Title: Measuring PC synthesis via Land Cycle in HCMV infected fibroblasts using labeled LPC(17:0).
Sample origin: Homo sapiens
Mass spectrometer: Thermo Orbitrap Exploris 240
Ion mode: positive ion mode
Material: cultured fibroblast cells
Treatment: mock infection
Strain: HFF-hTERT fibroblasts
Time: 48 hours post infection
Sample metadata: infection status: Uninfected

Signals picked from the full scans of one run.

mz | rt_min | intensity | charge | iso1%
327.2014 | 1.55 | 1.2e5 | - | -
1280.3291 | 1.55 | 1.1e5 | - | -
752.7102 | 1.55 | 1.1e5 | - | -
1304.1443 | 1.55 | 9.2e4 | - | -
355.0630 | 1.55 | 6.8e4 | - | -
1026.3024 | 1.55 | 6.2e4 | - | -
520.3326 | 1.56 | 2.6e5 | - | -
217.1044 | 1.56 | 1.6e5 | - | -
608.3852 | 1.56 | 9.9e4 | - | -
1364.0269 | 1.56 | 8.3e4 | - | -
1659.8116 | 1.56 | 7.6e4 | - | -
959.3135 | 1.56 | 7.5e4 | - | -
646.4010 | 1.56 | 7.3e4 | - | -
951.8816 | 1.56 | 6.6e4 | - | -
1134.1877 | 1.57 | 1.2e5 | 1 | 49
1299.1920 | 1.57 | 8.3e4 | - | -
376.7321 | 1.57 | 7.9e4 | - | -
470.9019 | 1.57 | 6.6e4 | - | -
1034.3372 | 1.57 | 6.5e4 | - | -
344.2279 | 1.58 | 1.7e5 | - | -
790.4306 | 1.58 | 7.7e4 | - | -
382.9949 | 1.58 | 6.9e4 | - | -
564.3588 | 1.59 | 2.3e5 | - | -
954.3216 | 1.59 | 2.1e5 | - | -
685.2841 | 1.59 | 1.8e5 | - | -
1130.1941 | 1.59 | 1.1e5 | - | -
1284.2480 | 1.59 | 1.0e5 | - | -
871.3780 | 1.59 | 8.8e4 | - | -
243.0159 | 1.59 | 8.5e4 | - | -
558.3483 | 1.59 | 8.4e4 | - | -
800.5036 | 1.59 | 8.3e4 | - | -
754.4620 | 1.59 | 8.1e4 | - | -
602.3745 | 1.59 | 7.2e4 | - | -
234.1335 | 1.59 | 7.2e4 | - | -
335.1061 | 1.59 | 7.1e4 | - | -
728.4778 | 1.59 | 7.0e4 | - | -
245.0995 | 1.59 | 6.8e4 | - | -
1657.8136 | 1.59 | 6.5e4 | - | -
425.0843 | 1.60 | 2.3e5 | 1 | 32
322.9373 | 1.60 | 1.5e5 | - | -
